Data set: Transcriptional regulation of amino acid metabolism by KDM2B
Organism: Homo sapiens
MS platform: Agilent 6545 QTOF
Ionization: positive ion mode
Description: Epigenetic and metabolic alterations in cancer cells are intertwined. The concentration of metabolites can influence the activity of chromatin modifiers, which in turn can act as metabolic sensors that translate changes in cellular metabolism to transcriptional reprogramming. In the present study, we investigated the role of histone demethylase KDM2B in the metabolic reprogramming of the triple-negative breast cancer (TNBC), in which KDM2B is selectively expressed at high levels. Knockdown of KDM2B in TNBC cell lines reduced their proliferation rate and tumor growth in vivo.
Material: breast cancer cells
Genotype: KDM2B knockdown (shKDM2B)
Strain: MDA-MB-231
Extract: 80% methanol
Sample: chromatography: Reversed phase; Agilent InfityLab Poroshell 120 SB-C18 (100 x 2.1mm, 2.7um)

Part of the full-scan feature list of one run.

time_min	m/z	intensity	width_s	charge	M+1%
1.24	524.9822	1.8e5	3	-	-
1.25	85.0288	1.5e6	8	-	-
1.25	338.9011	1.3e6	3	-	-
1.25	442.9698	1.3e6	4	-	-
1.25	480.8417	1.3e6	3	-	-
1.25	387.9779	1.2e6	3	-	-
1.25	420.9872	1.1e6	4	-	-
1.25	551.9010	9.3e5	4	-	-
1.25	622.7828	8.2e5	3	-	-
1.25	458.8592	8.1e5	3	-	-
1.25	445.9718	6.5e5	5	-	-
1.25	97.0287	6.5e5	5	-	-
1.25	139.0860	6.2e5	5	-	-
1.25	560.7835	5.3e5	3	-	-
1.25	327.9560	5.2e5	5	-	-
1.25	271.0530	5.1e5	5	-	-
1.25	166.0529	5.0e5	5	-	-
1.25	423.9895	4.9e5	3	-	-
1.25	540.9469	4.5e5	3	-	-
1.25	529.9185	4.4e5	3	-	-
1.25	562.9287	4.1e5	3	-	-
1.25	543.9489	4.1e5	3	-	-
1.25	671.8568	3.8e5	3	-	-
1.25	649.8773	3.7e5	3	-	-
1.25	565.9301	3.2e5	3	-	-
1.25	451.0692	3.1e5	3	-	-
1.25	292.0453	3.0e5	3	-	-
1.25	481.0172	2.7e5	3	-	-
1.25	528.9342	2.6e5	4	-	-
1.25	693.8409	2.6e5	3	-	-
1.25	291.1182	2.6e5	4	-	-
1.25	682.8865	2.1e5	3	-	-
1.25	631.8395	2.0e5	4	-	-
1.25	420.8212	2.0e5	4	-	-
1.27	278.8804	1.6e6	6	-	-
1.27	282.1175	1.5e6	6	1	11
1.27	502.8236	1.3e6	4	-	-
1.27	179.0634	1.0e6	4	-	-
1.27	404.8465	9.6e5	5	-	-
1.27	440.8242	8.2e5	4	-	-
1.27	173.1645	7.0e5	3	-	-
1.27	336.8383	6.8e5	7	-	-
1.27	398.8391	6.6e5	3	-	-
1.27	600.7996	6.4e5	3	-	-
1.27	112.9998	6.2e5	5	-	-
1.27	353.0926	3.5e5	5	-	-
1.27	500.7792	3.4e5	5	-	-
1.27	578.8190	3.1e5	3	-	-
1.27	442.8207	2.8e5	5	-	-
1.27	109.0285	2.7e5	6	-	-
1.27	394.7975	2.5e5	6	-	-
1.27	269.2831	2.4e5	126	-	-
1.27	244.8957	2.4e5	5	-	-
1.27	183.0860	2.3e5	4	-	-
1.27	620.8853	2.2e5	4	-	-
1.27	264.9102	2.2e5	4	-	-
1.27	168.0321	2.2e5	4	-	-
1.27	177.0857	1.9e5	10	-	-
1.27	582.7643	1.9e5	3	-	-
1.27	201.1230	1.8e5	3	-	-
1.27	219.1740	1.8e5	4	-	-
1.27	644.7656	1.7e5	3	-	-
1.28	103.0391	7.2e5	19	-	-
1.28	489.1145	6.1e5	6	1	20
1.28	229.1288	5.3e5	3	-	-
1.28	311.1161	3.8e5	7	-	-
1.28	389.1785	3.0e5	4	-	-
1.28	241.9699	2.9e5	4	-	-
1.28	333.0980	2.6e5	6	-	-
1.28	452.0534	2.2e5	7	-	-
1.28	558.7384	2.2e5	6	-	-
1.29	235.0916	7.0e5	6	-	-
1.29	274.0167	6.4e5	3	-	-
1.29	176.0404	6.0e5	4	-	-
1.29	181.0327	4.8e5	5	-	-
1.29	315.1416	4.8e5	5	-	-
1.29	158.0962	4.3e5	10	-	-
1.29	212.0167	3.1e5	3	-	-
1.29	474.0343	1.7e5	5	-	-
1.30	262.1029	1.9e5	3	-	-
1.31	332.0940	1.6e6	7	-	-
1.31	511.0951	4.4e5	6	-	-
1.31	257.0738	3.1e5	6	-	-
1.31	191.1457	2.8e5	6	-	-
1.31	284.0794	2.8e5	3	-	-
1.31	432.6929	2.6e5	6	-	-
1.31	388.7111	2.3e5	5	-	-
1.31	157.1220	1.9e5	23	-	-
1.31	377.9688	1.7e5	3	-	-
1.31	556.7407	1.7e5	5	-	-
1.32	196.8649	1.6e6	6	-	-
1.32	115.0367	1.4e6	5	-	-
1.32	222.0965	6.6e5	7	-	-
1.32	338.8051	6.5e5	4	-	-
1.32	354.0763	4.7e5	6	-	-
1.32	426.0069	4.6e5	6	-	-
1.32	98.0603	3.0e5	6	-	-
1.32	430.6964	2.8e5	5	-	-
1.32	173.0416	2.4e5	7	-	-
1.32	135.0800	2.0e5	7	-	-
1.32	304.9444	1.8e5	3	-	-
1.32	236.0708	1.8e5	8	-	-
1.32	255.9659	1.8e5	3	-	-
1.33	337.1592	6.7e5	5	1	19
1.33	372.7374	6.1e5	5	-	-
1.33	167.0313	5.4e5	7	-	-
1.33	302.0372	5.0e5	5	-	-
1.33	280.9704	4.9e5	3	-	-
1.33	196.0729	4.0e5	4	-	-
1.33	199.1801	3.9e5	22	-	-
1.33	342.9702	3.7e5	3	-	-
1.33	320.0821	3.4e5	3	-	-
1.33	260.0524	3.2e5	4	-	-
1.33	364.0370	3.2e5	6	-	-
1.33	192.9870	2.3e5	4	-	-
1.33	286.2121	2.2e5	4	-	-
1.33	212.9530	2.2e5	6	-	-
1.33	454.7223	2.1e5	4	-	-
1.33	458.7166	2.0e5	4	-	-
1.33	514.6784	1.9e5	4	-	-
1.33	253.9692	1.8e5	5	-	-
1.34	161.0916	1.6e6	4	-	-
1.34	187.1260	1.2e6	26	-	-
1.34	209.0585	1.1e6	3	-	-
1.34	144.0653	1.1e6	3	-	-
1.34	223.0120	1.0e6	3	-	-
1.34	193.1306	8.5e5	4	-	-
1.34	298.1006	7.6e5	4	-	-
1.34	772.0103	6.6e5	7	1	24
1.34	141.0656	6.6e5	4	-	-
1.34	163.0598	6.5e5	12	-	-
1.34	119.0853	4.2e5	4	-	-
1.34	534.3786	3.2e5	5	1	38
1.34	449.0757	3.1e5	4	-	-
1.34	362.9847	2.5e5	11	-	-
1.34	470.9550	2.4e5	5	-	-
1.34	406.9480	2.4e5	5	-	-
1.34	217.9925	1.8e5	3	-	-
1.34	271.0395	1.8e5	3	-	-
1.36	427.0949	8.9e5	4	1	15
1.36	731.9909	7.0e5	5	1	25
1.36	793.9931	6.3e5	5	-	-
1.36	441.2964	5.1e5	15	1	36
1.36	448.9720	3.6e5	7	-	-
1.36	186.0737	3.4e5	7	-	-
1.36	789.9502	3.3e5	4	-	-
1.36	791.9484	2.5e5	4	-	-
1.36	391.2837	2.1e5	23	-	-
1.36	690.0072	2.1e5	8	-	-
1.36	384.9663	2.1e5	6	-	-
1.36	851.9487	2.0e5	4	-	-
1.36	447.9884	2.0e5	6	-	-
1.36	324.8073	1.9e5	4	-	-
1.36	892.2892	1.7e5	5	-	-
1.37	219.0970	1.5e6	6	-	-
1.37	263.0865	1.4e6	5	-	-
1.37	216.9224	7.6e5	5	-	-
1.37	285.0685	6.0e5	6	-	-
1.37	241.0786	4.3e5	5	-	-
1.37	393.0524	3.0e5	5	-	-
1.37	668.0249	2.9e5	6	-	-
1.37	264.8518	2.9e5	4	-	-
1.37	663.0420	2.7e5	4	-	-
1.37	611.0259	2.7e5	8	-	-
1.37	307.0509	2.7e5	3	-	-
1.37	218.9194	2.5e5	4	-	-
1.37	633.0076	2.2e5	6	-	-
1.37	455.0536	2.1e5	4	-	-
1.37	266.8488	1.9e5	6	-	-
1.38	330.1387	9.9e5	5	-	-
1.38	172.0034	4.3e5	5	-	-
1.38	226.9510	3.4e5	5	-	-
1.38	351.0684	3.4e5	5	-	-
1.38	190.1185	2.5e5	5	-	-
1.38	750.0279	2.2e5	11	-	-
1.38	125.0387	1.7e5	6	-	-
1.39	246.0900	8.9e5	3	-	-
1.39	365.1047	5.7e5	12	-	-
1.39	189.0729	5.6e5	3	-	-
1.39	384.1489	4.3e5	4	-	-
1.39	625.1141	3.4e5	8	-	-
1.39	641.0613	2.0e5	3	-	-
1.39	318.0277	1.7e5	3	-	-
1.39	295.1015	1.7e5	5	-	-
1.40	608.0891	1.5e6	7	1	19
1.40	546.2023	6.4e5	4	1	24
1.40	357.2488	6.3e5	5	1	16
1.40	591.9592	4.7e5	4	-	-
1.40	527.1578	4.7e5	5	1	23
1.40	730.2373	4.3e5	4	1	31
1.40	613.9410	2.5e5	3	-	-
1.40	441.1709	2.5e5	5	-	-
1.40	562.0262	2.3e5	4	-	-
1.40	271.0893	2.1e5	5	-	-
1.40	522.2031	2.0e5	4	-	-
1.40	179.6299	2.0e5	5	-	-
1.41	493.9825	1.6e6	4	1	11
1.41	238.0375	1.3e6	3	-	-
1.41	599.9478	1.3e6	4	-	-
1.41	249.1072	1.2e6	5	-	-
